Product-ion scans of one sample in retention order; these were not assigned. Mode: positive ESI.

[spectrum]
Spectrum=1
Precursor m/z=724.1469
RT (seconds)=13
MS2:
165.967 100 | 151.953 49 | 252.016 35 | 206.887 30 | 261.927 24 | 122.924 19 | 223.024 19 | 249.927 19 |
167.965 18 | 335.866 14 | 235.913 12 | 103.121 12 | 290.846 11 | 195.978 11 | 112.895 11 | 278.953 10 |
241.974 10 | 86.097 10 | 166.970 10 | 390.939 9 | 208.887 7 | 317.916 7

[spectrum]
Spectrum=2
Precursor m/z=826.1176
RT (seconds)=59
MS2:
622.030 100 | 188.072 38 | 623.033 19 | 205.099 15 | 624.035 5 | 189.075 5 | 644.013 3 | 146.060 3 |
209.080 2

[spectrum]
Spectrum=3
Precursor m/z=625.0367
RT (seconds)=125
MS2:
622.029 100 | 623.031 18 | 540.006 12 | 477.989 4 | 558.017 4 | 393.971 3 | 475.994 3 | 455.987 2

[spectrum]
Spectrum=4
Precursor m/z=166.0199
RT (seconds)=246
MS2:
166.020 100 | 134.048 58 | 137.018 57 | 138.024 16 | 133.040 9 | 108.045 8 | 80.051 5 | 81.034 5 |
124.992 4 | 107.038 4 | 135.052 4 | 84.960 4 | 139.015 3 | 111.014 3 | 106.053 3 | 109.064 3 |
123.080 3 | 121.001 2 | 105.043 2 | 138.003 2 | 91.055 2 | 95.035 2

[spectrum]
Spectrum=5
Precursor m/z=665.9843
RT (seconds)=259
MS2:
665.984 100 | 203.071 25 | 576.900 17 | 72.081 16 | 480.067 7 | 394.167 6 | 423.007 5 | 164.107 5 |
577.903 4 | 204.074 4 | 445.911 3 | 395.169 3 | 358.844 2 | 175.076 2 | 481.068 2 | 647.976 2 |
192.101 2 | 516.875 2 | 449.994 2 | 542.896 2 | 417.917 2 | 602.913 2

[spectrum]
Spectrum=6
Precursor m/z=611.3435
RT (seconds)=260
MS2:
611.335 100 | 345.184 63 | 470.263 61 | 486.260 55 | 471.267 45 | 323.149 28 | 295.117 21 | 209.078 19 |
609.328 18 | 311.083 16 | 344.175 16 | 346.185 14 | 255.116 14 | 180.100 14 | 341.160 13 | 353.159 13 |
181.090 13 | 295.152 13 | 123.044 12 | 343.164 12 | 325.161 11 | 337.170 11

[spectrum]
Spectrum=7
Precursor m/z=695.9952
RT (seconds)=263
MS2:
695.993 100 | 606.909 41 | 233.082 19 | 72.081 16 | 605.908 8 | 445.912 8 | 510.088 8 | 623.912 8 |
180.104 7 | 453.018 7 | 607.909 6 | 201.054 6 | 311.076 6 | 424.173 6 | 608.917 6 | 164.106 6 |
73.086 5 | 383.202 5 | 139.008 5 | 385.179 5 | 251.092 4 | 209.079 4

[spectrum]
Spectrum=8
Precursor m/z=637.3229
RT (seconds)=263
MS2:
344.173 100 | 637.323 36 | 343.165 28 | 345.176 24 | 469.260 13 | 512.242 13 | 470.260 5 | 325.161 4 |
281.137 4 | 513.238 4 | 209.079 4 | 123.043 3 | 321.131 3 | 329.153 3 | 197.078 3 | 327.143 3 |
353.154 3 | 265.102 3 | 395.171 3 | 381.193 3 | 635.309 2 | 309.169 2

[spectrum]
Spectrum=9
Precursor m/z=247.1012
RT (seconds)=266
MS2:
216.102 100 | 212.107 76 | 196.113 36 | 240.103 34 | 188.106 34 | 160.112 20 | 217.108 19 | 109.065 18 |
147.068 17 | 130.076 13 | 123.079 13 | 119.074 13 | 118.064 9 | 158.060 9 | 171.068 9 | 213.110 7 |
145.090 7 | 120.078 7 | 116.080 7 | 135.081 7 | 146.062 7 | 197.115 6

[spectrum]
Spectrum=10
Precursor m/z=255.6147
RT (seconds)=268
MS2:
216.103 100 | 212.107 45 | 186.091 38 | 130.077 26 | 188.108 21 | 196.113 19 | 160.114 18 | 240.104 15 |
115.073 14 | 204.102 14 | 123.084 11 | 217.105 10 | 137.099 10 | 147.068 10 | 229.133 9 | 213.111 8 |
197.114 8 | 195.102 7 | 109.064 6 | 158.097 6 | 214.120 6 | 119.074 6

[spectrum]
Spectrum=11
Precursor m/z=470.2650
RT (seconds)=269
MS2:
345.181 100 | 470.265 46 | 346.184 27 | 166.087 11 | 344.173 7 | 126.091 7 | 285.161 5 | 180.102 4 |
272.153 3 | 347.185 3 | 194.081 3 | 83.086 2

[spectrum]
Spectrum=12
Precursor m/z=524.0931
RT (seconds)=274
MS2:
266.058 100 | 246.925 85 | 435.010 41 | 392.962 26 | 267.062 17 | 436.013 14 | 524.093 14 | 72.081 5 |
147.046 5 | 309.131 4 | 393.966 4 | 293.126 4 | 267.120 4 | 265.048 4 | 506.077 4 | 180.102 4 |
123.040 3 | 247.928 3 | 253.108 3 | 193.090 3 | 237.109 3 | 283.115 3

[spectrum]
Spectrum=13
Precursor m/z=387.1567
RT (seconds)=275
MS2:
301.119 100 | 251.081 23 | 257.128 21 | 302.121 15 | 225.104 15 | 223.092 7 | 123.043 5 | 183.062 5 |
226.107 5 | 181.084 5 | 237.110 5 | 258.133 4 | 255.119 4 | 123.081 4 | 195.094 4 | 157.019 4 |
252.080 4 | 269.097 3 | 139.007 3 | 303.131 3 | 137.058 3 | 161.062 3

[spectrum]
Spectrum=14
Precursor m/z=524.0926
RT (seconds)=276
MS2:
246.925 100 | 266.058 87 | 435.009 57 | 392.961 22 | 267.061 22 | 524.091 16 | 267.120 14 | 72.082 14 |
436.009 12 | 247.928 12 | 209.080 10 | 251.126 8 | 323.138 8 | 137.058 8 | 281.139 8 | 437.025 8 |
223.092 8 | 265.049 8 | 295.151 8 | 181.084 7 | 179.104 6 | 147.044 6

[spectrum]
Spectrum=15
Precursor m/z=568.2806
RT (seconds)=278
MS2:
266.191 100 | 267.193 37 | 86.097 26 | 181.085 18 | 323.146 16 | 211.094 14 | 267.078 14 | 209.079 14 |
295.148 13 | 309.131 12 | 193.084 12 | 285.091 11 | 267.120 11 | 223.093 11 | 180.102 9 | 325.165 8 |
237.112 8 | 311.147 8 | 295.115 8 | 251.122 8 | 321.128 8 | 327.142 8

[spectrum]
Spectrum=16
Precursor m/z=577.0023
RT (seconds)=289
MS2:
246.925 100 | 370.907 84 | 310.084 44 | 290.952 41 | 264.079 34 | 266.057 26 | 390.040 25 | 292.072 18 |
479.035 17 | 558.992 12 | 247.928 10 | 371.911 9 | 293.082 9 | 311.085 9 | 123.043 9 | 275.069 9 |
309.076 9 | 181.086 6 | 291.066 6 | 391.045 6 | 139.007 6 | 137.058 5

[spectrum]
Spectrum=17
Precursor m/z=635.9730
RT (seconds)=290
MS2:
468.250 100 | 593.333 69 | 344.173 33 | 469.254 24 | 635.973 18 | 594.338 17 | 343.166 11 | 301.154 9 |
329.151 8 | 345.177 5 | 289.152 3 | 72.080 3 | 180.103 3 | 197.078 2 | 137.059 2 | 302.160 2 |
255.119 2 | 546.892 2

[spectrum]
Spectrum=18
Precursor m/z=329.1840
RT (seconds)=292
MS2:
329.184 100 | 148.074 17 | 123.081 12 | 123.043 10 | 255.118 7 | 204.101 6 | 179.034 6 | 97.066 6 |
182.120 5 | 121.099 5 | 181.085 5 | 125.060 5 | 122.096 5 | 97.104 4 | 163.112 4 | 163.074 4 |
111.045 4 | 137.060 3 | 157.017 3 | 115.080 3 | 169.085 3 | 177.024 3

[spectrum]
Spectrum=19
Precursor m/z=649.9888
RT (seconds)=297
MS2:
649.989 100 | 187.076 19 | 372.823 16 | 72.081 15 | 560.905 12 | 378.170 5 | 164.107 4 | 197.077 4 |
464.067 3 | 263.068 3 | 417.918 3 | 516.878 3 | 209.078 3 | 561.917 2 | 341.152 2 | 123.044 2 |
181.084 2 | 631.971 2 | 211.093 2 | 255.118 2 | 500.881 2 | 295.148 2

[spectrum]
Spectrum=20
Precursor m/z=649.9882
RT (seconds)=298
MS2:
649.989 100 | 187.076 23 | 560.904 16 | 72.081 10 | 164.107 7 | 372.818 7 | 378.170 6 | 197.077 6 |
561.907 5 | 255.120 5 | 524.155 4 | 123.044 4 | 181.079 4 | 417.914 4 | 139.011 4 | 188.079 4 |
137.058 3 | 195.100 3 | 295.117 3 | 329.156 3 | 327.143 3 | 113.060 3

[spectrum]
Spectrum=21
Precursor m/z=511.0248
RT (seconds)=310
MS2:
246.925 100 | 290.952 48 | 247.928 10 | 250.063 9 | 419.014 9 | 291.956 6 | 267.122 5 | 209.078 4 |
376.970 3 | 181.083 3 | 123.081 3 | 295.146 3 | 508.093 3 | 325.162 3 | 265.107 3 | 420.016 3

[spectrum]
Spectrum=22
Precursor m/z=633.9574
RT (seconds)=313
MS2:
372.822 100 | 633.956 38 | 197.081 12 | 544.877 12 | 123.042 11 | 373.826 10 | 283.117 9 | 329.152 9 |
181.082 8 | 195.099 7 | 398.837 6 | 562.881 6 | 255.120 6 | 331.164 6 | 72.081 6 | 175.042 5 |
209.079 5 | 137.057 4 | 180.105 4 | 169.051 4 | 201.090 4 | 253.143 3

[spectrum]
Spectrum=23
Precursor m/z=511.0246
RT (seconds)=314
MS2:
304.930 100 | 246.925 58 | 250.063 43 | 324.062 35 | 265.050 26 | 278.057 26 | 279.063 16 | 493.016 13 |
305.934 11 | 251.066 11 | 323.056 8 | 237.054 8 | 404.959 8 | 325.066 8 | 419.014 7 | 280.074 5 |
247.930 5 | 209.080 5 | 290.951 4 | 222.069 4 | 267.120 4 | 266.054 3

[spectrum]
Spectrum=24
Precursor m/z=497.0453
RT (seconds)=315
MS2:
246.925 100 | 290.950 57 | 266.057 56 | 310.084 30 | 264.078 19 | 479.032 17 | 267.118 14 | 309.076 12 |
123.041 9 | 295.151 8 | 139.007 8 | 292.071 8 | 123.080 8 | 209.078 8 | 265.052 8 | 309.168 8 |
291.955 7 | 177.090 7 | 255.122 7 | 181.084 7 | 193.080 7 | 480.042 7

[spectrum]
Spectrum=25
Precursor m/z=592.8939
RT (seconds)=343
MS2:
372.821 100 | 470.267 13 | 373.825 10 | 123.080 9 | 345.178 6 | 180.102 5 | 203.071 5 | 123.043 5 |
195.099 4 | 255.121 4 | 251.123 4 | 197.080 3 | 223.093 3 | 181.081 3 | 169.087 3 | 237.106 3 |
323.149 3 | 179.108 3 | 109.066 3 | 177.091 2 | 329.154 2 | 153.024 2

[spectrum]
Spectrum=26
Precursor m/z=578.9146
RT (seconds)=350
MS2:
372.821 100 | 265.050 91 | 391.953 48 | 266.053 19 | 560.903 11 | 392.957 9 | 147.044 8 | 390.945 8 |
373.823 7 | 237.056 5 | 561.902 3 | 518.858 2 | 187.076 2

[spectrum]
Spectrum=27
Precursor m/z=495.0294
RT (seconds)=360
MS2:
304.930 100 | 246.925 35 | 308.068 31 | 262.062 27 | 249.054 19 | 477.019 18 | 234.068 17 | 263.068 13 |
221.060 11 | 305.933 11 | 307.060 7 | 388.968 6 | 235.074 6 | 478.023 6 | 309.072 6 | 171.080 4 |
264.074 4 | 321.076 3 | 318.980 3 | 434.969 3 | 250.061 3 | 247.929 3

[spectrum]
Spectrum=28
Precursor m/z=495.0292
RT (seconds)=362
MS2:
304.930 100 | 246.925 44 | 262.062 31 | 308.068 29 | 234.067 21 | 249.056 18 | 477.019 14 | 221.060 14 |
305.934 13 | 263.069 12 | 235.074 8 | 307.061 7 | 309.074 7 | 388.965 5 | 171.080 5 | 321.077 4 |
247.929 4 | 264.078 4 | 123.081 3 | 478.022 3 | 250.060 3 | 434.974 3

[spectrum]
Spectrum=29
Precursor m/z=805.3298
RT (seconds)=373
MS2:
776.314 100 | 748.321 44 | 777.317 40 | 662.282 36 | 369.085 35 | 749.324 34 | 716.294 30 | 663.290 21 |
550.128 17 | 754.332 16 | 722.305 15 | 383.088 14 | 717.295 11 | 384.094 10 | 750.330 9 | 347.104 9 |
755.336 9 | 506.168 9 | 151.076 9 | 792.282 8 | 778.323 8 | 540.142 8

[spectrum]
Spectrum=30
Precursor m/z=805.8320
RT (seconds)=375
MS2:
776.315 100 | 748.318 49 | 777.318 43 | 369.085 41 | 749.326 34 | 716.292 34 | 662.283 34 | 663.289 27 |
383.087 17 | 384.095 16 | 717.296 13 | 722.302 13 | 750.329 12 | 347.104 11 | 754.331 11 | 778.320 11 |
550.129 11 | 506.168 9 | 370.088 8 | 151.075 7 | 792.278 6 | 664.291 6

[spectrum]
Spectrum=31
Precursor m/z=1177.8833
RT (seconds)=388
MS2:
357.279 100 | 358.282 27 | 375.289 18 | 785.591 13 | 786.595 8 | 339.269 6 | 376.293 5 | 359.285 4 |
767.581 3 | 787.596 2

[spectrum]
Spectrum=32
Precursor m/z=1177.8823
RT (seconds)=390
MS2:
357.279 100 | 358.283 27 | 375.289 20 | 785.591 12 | 339.269 7 | 786.596 7 | 376.293 4 | 359.284 4 |
340.272 3 | 767.584 2

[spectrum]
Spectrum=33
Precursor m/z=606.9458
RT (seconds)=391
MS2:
372.820 100 | 249.054 35 | 375.958 32 | 247.075 22 | 416.845 21 | 373.978 15 | 588.937 14 | 544.906 13 |
123.042 9 | 357.279 9 | 374.951 8 | 197.078 6 | 376.958 6 | 255.118 6 | 373.825 6 | 209.076 6 |
237.111 6 | 250.056 5 | 137.058 5 | 371.965 5 | 123.079 5 | 193.085 5

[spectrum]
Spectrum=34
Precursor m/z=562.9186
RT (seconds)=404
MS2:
372.819 100 | 249.056 46 | 375.960 40 | 197.080 24 | 123.080 22 | 544.910 17 | 250.059 16 | 97.065 15 |
209.079 15 | 283.113 15 | 137.057 15 | 223.093 15 | 237.108 13 | 271.117 13 | 181.082 12 | 123.041 12 |
165.088 12 | 376.960 12 | 139.075 11 | 295.154 11 | 111.080 11 | 195.100 10

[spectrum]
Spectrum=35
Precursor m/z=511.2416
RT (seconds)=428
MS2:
511.234 100 | 267.120 15 | 97.065 10 | 283.113 10 | 123.041 8 | 195.098 8 | 452.222 8 | 209.080 7 |
237.109 6 | 223.094 5 | 251.126 5 | 451.215 5 | 157.019 5 | 281.136 5 | 325.166 5 | 295.118 5 |
181.084 5 | 139.007 5 | 251.092 4 | 193.086 4 | 123.080 4 | 177.090 4

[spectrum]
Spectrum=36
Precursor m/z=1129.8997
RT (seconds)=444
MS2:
359.295 100 | 360.298 26 | 341.285 13 | 323.273 5 | 342.287 4 | 361.301 3 | 195.138 3 | 149.133 3 |
249.185 3 | 163.149 3 | 209.154 3 | 263.201 3 | 169.123 3 | 245.226 2 | 223.169 2 | 177.164 2 |
191.180 2

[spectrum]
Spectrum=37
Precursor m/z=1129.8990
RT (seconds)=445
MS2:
359.295 100 | 360.299 28 | 341.284 12 | 323.274 6 | 149.132 5 | 209.154 4 | 263.199 4 | 342.289 4 |
361.301 3 | 223.170 3 | 249.186 3 | 195.140 3 | 135.116 3 | 191.179 3 | 245.225 3 | 163.150 2 |
169.121 2 | 177.165 2

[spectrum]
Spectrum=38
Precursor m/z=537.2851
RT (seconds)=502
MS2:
537.285 100 | 509.291 35 | 510.294 11 | 437.269 5 | 522.262 5 | 363.171 4 | 508.245 4 | 307.111 4 |
123.041 4 | 523.266 3 | 237.111 3 | 209.080 3 | 438.272 3 | 193.083 3 | 181.086 3 | 449.232 3 |
123.080 3 | 255.120 3 | 422.244 2 | 97.064 2 | 295.151 2 | 221.112 2

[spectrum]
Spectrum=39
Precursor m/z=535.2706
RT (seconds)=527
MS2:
535.270 100 | 255.121 13 | 181.084 12 | 193.085 11 | 123.043 11 | 123.080 8 | 533.412 8 | 197.079 8 |
137.096 8 | 533.386 8 | 533.338 7 | 279.117 7 | 237.108 6 | 179.069 6 | 195.102 6 | 179.106 5 |
267.117 5 | 307.150 5 | 97.065 5 | 251.127 5 | 183.064 5 | 293.133 5

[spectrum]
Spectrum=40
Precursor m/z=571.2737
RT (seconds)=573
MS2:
123.042 100 | 329.157 88 | 123.081 69 | 255.121 61 | 197.078 61 | 181.084 60 | 195.101 54 | 237.108 49 |
313.163 46 | 137.058 46 | 209.079 44 | 295.152 39 | 281.135 31 | 569.292 31 | 123.117 30 | 253.103 30 |
251.126 30 | 267.125 28 | 311.148 28 | 139.075 27 | 177.088 27 | 325.160 26

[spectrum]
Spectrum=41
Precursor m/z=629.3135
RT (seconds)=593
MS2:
329.157 100 | 123.042 79 | 181.084 73 | 255.121 72 | 197.079 71 | 137.058 65 | 313.161 52 | 209.079 51 |
237.111 49 | 341.157 47 | 195.100 45 | 323.146 45 | 123.080 42 | 193.086 41 | 311.146 40 | 253.103 39 |
295.156 37 | 385.180 35 | 325.161 35 | 183.064 34 | 179.104 33 | 369.192 30

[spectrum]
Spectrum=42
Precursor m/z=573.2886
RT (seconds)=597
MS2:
329.156 100 | 571.468 73 | 197.079 70 | 123.043 65 | 255.121 63 | 209.080 61 | 195.100 52 | 137.058 52 |
183.064 52 | 181.084 44 | 267.119 41 | 313.163 38 | 193.084 35 | 251.125 34 | 311.146 34 | 179.105 32 |
223.097 30 | 573.288 30 | 97.066 29 | 123.080 29 | 124.084 26 | 239.127 25

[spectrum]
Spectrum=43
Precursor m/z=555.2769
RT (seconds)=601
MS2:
123.042 100 | 181.083 81 | 237.111 76 | 123.080 59 | 195.100 54 | 137.057 49 | 311.144 46 | 235.129 43 |
555.278 43 | 179.068 42 | 139.076 41 | 253.106 40 | 251.124 39 | 209.080 38 | 553.289 36 | 223.094 33 |
295.116 33 | 221.116 33 | 267.121 33 | 183.063 33 | 211.093 32 | 255.120 32

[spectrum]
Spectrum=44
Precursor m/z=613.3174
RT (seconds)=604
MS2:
123.042 100 | 329.157 91 | 209.079 67 | 137.058 64 | 311.147 58 | 341.157 55 | 255.121 54 | 123.080 53 |
181.085 52 | 195.099 47 | 237.110 46 | 313.162 44 | 197.078 44 | 309.166 41 | 179.068 39 | 325.161 37 |
193.081 36 | 253.104 35 | 295.150 34 | 353.194 33 | 179.107 31 | 613.319 31

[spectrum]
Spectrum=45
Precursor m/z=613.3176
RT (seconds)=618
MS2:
181.084 100 | 123.042 96 | 329.158 79 | 313.161 75 | 123.081 73 | 341.157 71 | 209.081 68 | 195.100 68 |
255.120 66 | 137.058 62 | 295.152 57 | 253.105 56 | 223.095 55 | 295.115 55 | 197.080 50 | 611.304 46 |
323.148 43 | 369.183 43 | 311.147 42 | 179.104 39 | 183.063 37 | 307.150 35

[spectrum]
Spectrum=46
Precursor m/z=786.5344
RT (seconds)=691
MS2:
124.088 100 | 551.329 47 | 663.453 37 | 607.392 36 | 495.268 35 | 608.398 20 | 664.458 20 | 552.333 12 |
125.091 8 | 496.273 7 | 439.199 6 | 387.195 5 | 181.085 5 | 123.082 4 | 665.459 4 | 137.057 4 |
427.233 4 | 193.084 4 | 123.043 4 | 255.120 4 | 609.397 4 | 195.101 3

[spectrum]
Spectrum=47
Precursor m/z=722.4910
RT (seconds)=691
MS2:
551.328 100 | 607.391 97 | 495.265 86 | 663.453 62 | 552.333 39 | 608.396 37 | 664.458 30 | 496.271 24 |
685.434 18 | 439.203 17 | 609.396 8 | 553.333 7 | 497.275 7 | 665.463 7 | 123.081 6 | 440.208 5 |
686.440 4 | 255.126 3 | 137.059 2 | 329.155 2 | 403.194 2

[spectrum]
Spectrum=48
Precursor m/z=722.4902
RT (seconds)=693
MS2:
551.329 100 | 607.391 92 | 495.267 89 | 663.454 63 | 608.394 36 | 552.333 34 | 664.458 31 | 496.270 29 |
439.203 17 | 685.435 16 | 609.395 6 | 553.339 6 | 497.276 6 | 665.459 6 | 440.207 5 | 686.438 3 |
123.081 3 | 383.141 3 | 255.121 2

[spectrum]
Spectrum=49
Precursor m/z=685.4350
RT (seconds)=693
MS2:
685.436 100 | 329.157 6 | 123.081 4 | 197.081 4 | 209.080 4 | 255.122 4 | 123.041 4 | 387.202 3 |
97.064 3 | 137.059 3 | 137.096 3 | 341.156 3 | 124.087 3 | 139.073 3 | 683.594 3 | 237.110 3 |
381.184 3 | 193.085 2 | 385.179 2 | 367.172 2 | 313.164 2 | 109.066 2

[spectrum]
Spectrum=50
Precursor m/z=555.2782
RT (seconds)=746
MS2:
123.042 100 | 181.085 65 | 197.078 50 | 255.121 49 | 137.058 40 | 195.100 39 | 237.111 38 | 313.164 33 |
295.153 32 | 209.079 31 | 251.127 31 | 193.081 30 | 221.114 30 | 329.156 29 | 223.094 26 | 311.149 26 |
183.063 25 | 235.130 25 | 307.150 24 | 555.275 23 | 553.298 22 | 293.136 22

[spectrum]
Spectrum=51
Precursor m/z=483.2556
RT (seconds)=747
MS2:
123.042 100 | 237.111 69 | 209.078 66 | 223.095 44 | 255.122 43 | 181.086 41 | 179.067 38 | 235.131 34 |
483.259 34 | 295.152 34 | 137.058 32 | 251.126 30 | 195.099 30 | 481.249 28 | 351.180 28 | 277.143 26 |
481.274 26 | 121.064 23 | 183.061 23 | 165.053 20 | 237.147 20 | 353.191 20

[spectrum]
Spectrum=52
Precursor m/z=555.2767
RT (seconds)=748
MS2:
123.042 100 | 181.084 81 | 237.110 73 | 255.121 62 | 137.058 58 | 209.079 54 | 197.079 52 | 195.098 46 |
295.116 45 | 295.153 45 | 179.070 41 | 193.084 40 | 313.163 37 | 183.063 37 | 223.097 37 | 177.087 37 |
253.105 36 | 555.270 31 | 309.133 31 | 267.124 30 | 553.264 29 | 251.128 27

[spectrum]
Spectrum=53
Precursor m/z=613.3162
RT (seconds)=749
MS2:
329.158 100 | 123.042 75 | 255.121 62 | 137.057 61 | 313.163 60 | 223.096 50 | 237.111 47 | 613.323 43 |
197.081 41 | 181.085 40 | 209.078 39 | 341.157 39 | 195.101 38 | 311.146 36 | 193.085 35 | 325.166 34 |
251.126 30 | 309.131 30 | 611.307 29 | 295.153 29 | 235.131 26 | 323.147 25

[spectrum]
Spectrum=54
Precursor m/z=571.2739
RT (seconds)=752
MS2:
329.158 100 | 123.042 79 | 181.084 69 | 255.118 53 | 209.078 50 | 137.058 48 | 195.099 42 | 197.079 41 |
251.126 40 | 313.162 33 | 179.068 30 | 267.121 29 | 183.063 26 | 253.104 26 | 237.108 26 | 569.292 26 |
211.095 24 | 311.149 23 | 325.163 23 | 179.107 21 | 283.116 20 | 223.093 20

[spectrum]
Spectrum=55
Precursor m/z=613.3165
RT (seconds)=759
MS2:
329.157 100 | 123.043 82 | 181.084 67 | 255.120 63 | 313.164 63 | 137.059 59 | 237.111 55 | 197.079 54 |
295.152 52 | 341.157 47 | 183.063 45 | 195.101 45 | 209.079 39 | 311.148 39 | 223.093 38 | 613.324 35 |
211.095 31 | 253.106 29 | 611.299 29 | 307.154 28 | 267.122 28 | 235.133 27

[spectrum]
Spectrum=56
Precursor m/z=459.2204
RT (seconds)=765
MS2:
255.122 100 | 123.043 81 | 183.064 56 | 181.085 51 | 137.058 50 | 269.136 45 | 197.077 44 | 195.099 29 |
267.119 26 | 209.080 25 | 457.237 25 | 329.157 23 | 139.074 21 | 237.111 20 | 193.084 20 | 457.339 20 |
271.118 19 | 165.053 19 | 311.144 19 | 121.061 18 | 313.157 18 | 221.115 17

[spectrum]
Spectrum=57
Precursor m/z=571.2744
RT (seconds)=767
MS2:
123.042 100 | 329.159 100 | 137.057 99 | 181.085 83 | 255.121 77 | 197.079 71 | 237.111 67 | 313.165 60 |
223.095 59 | 267.121 59 | 195.100 49 | 209.078 48 | 193.083 40 | 253.104 40 | 311.150 38 | 251.125 38 |
183.064 37 | 281.138 34 | 569.289 33 | 295.155 32 | 211.096 31 | 265.105 30

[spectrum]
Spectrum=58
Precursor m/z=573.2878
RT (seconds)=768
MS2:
123.042 100 | 329.157 89 | 255.120 75 | 197.080 55 | 181.084 54 | 137.058 48 | 209.079 44 | 313.164 42 |
195.100 38 | 295.154 37 | 237.108 37 | 267.120 29 | 193.085 28 | 183.063 25 | 571.476 24 | 223.092 24 |
571.271 23 | 251.128 21 | 283.115 21 | 177.090 20 | 311.148 20 | 221.117 20

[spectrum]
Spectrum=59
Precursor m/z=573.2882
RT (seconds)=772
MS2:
329.159 100 | 123.042 97 | 255.121 68 | 181.084 64 | 197.080 49 | 137.058 48 | 183.063 42 | 195.100 41 |
223.094 41 | 209.079 34 | 237.110 33 | 311.149 30 | 313.161 28 | 295.153 26 | 571.474 24 | 239.126 23 |
571.294 21 | 253.105 21 | 573.292 20 | 221.113 19 | 283.117 19 | 251.124 19

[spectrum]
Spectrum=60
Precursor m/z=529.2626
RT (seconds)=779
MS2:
123.042 100 | 209.079 93 | 181.083 69 | 267.121 60 | 197.079 50 | 255.123 46 | 223.094 42 | 211.094 38 |
193.085 38 | 329.160 37 | 137.058 35 | 527.261 34 | 529.258 34 | 195.101 33 | 253.105 31 | 237.112 30 |
283.115 29 | 295.157 27 | 179.068 27 | 325.162 26 | 183.064 25 | 121.063 23

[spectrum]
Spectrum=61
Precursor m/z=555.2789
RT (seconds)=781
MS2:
123.042 100 | 181.085 88 | 209.078 67 | 237.111 66 | 223.095 60 | 197.078 58 | 195.101 56 | 255.122 53 |
137.057 51 | 251.127 45 | 295.153 44 | 179.067 43 | 555.278 41 | 165.052 40 | 281.137 39 | 313.160 39 |
221.114 36 | 553.292 34 | 235.131 31 | 267.121 30 | 183.063 30 | 193.083 30

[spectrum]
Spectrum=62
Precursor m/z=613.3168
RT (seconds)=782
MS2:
123.042 100 | 329.159 87 | 181.084 66 | 209.078 65 | 137.057 64 | 255.122 60 | 237.110 50 | 341.156 50 |
195.100 46 | 313.163 43 | 197.080 36 | 311.147 35 | 295.153 35 | 223.094 35 | 183.064 32 | 251.125 30 |
309.129 27 | 253.104 26 | 193.085 26 | 179.105 24 | 353.158 24 | 611.305 24

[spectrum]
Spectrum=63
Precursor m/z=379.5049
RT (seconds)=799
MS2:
115.960 100 | 133.970 25 | 353.960 14 | 139.008 13 | 331.952 13 | 123.080 12 | 373.964 11 | 311.945 11 |
97.063 11 | 74.934 11 | 186.966 10 | 204.892 9 | 247.932 8 | 271.932 8 | 355.958 7 | 113.962 7 |
182.990 7 | 377.189 7 | 215.019 7 | 254.926 7 | 159.969 7 | 172.993 7

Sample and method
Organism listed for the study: Homo sapiens
MS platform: maXis
Study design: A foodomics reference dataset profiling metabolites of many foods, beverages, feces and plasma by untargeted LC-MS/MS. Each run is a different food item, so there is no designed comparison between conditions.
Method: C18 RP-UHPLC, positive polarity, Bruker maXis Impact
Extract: ethanol
Project: CIAO C18-LC-MS/MS Positive Polarity
Accession: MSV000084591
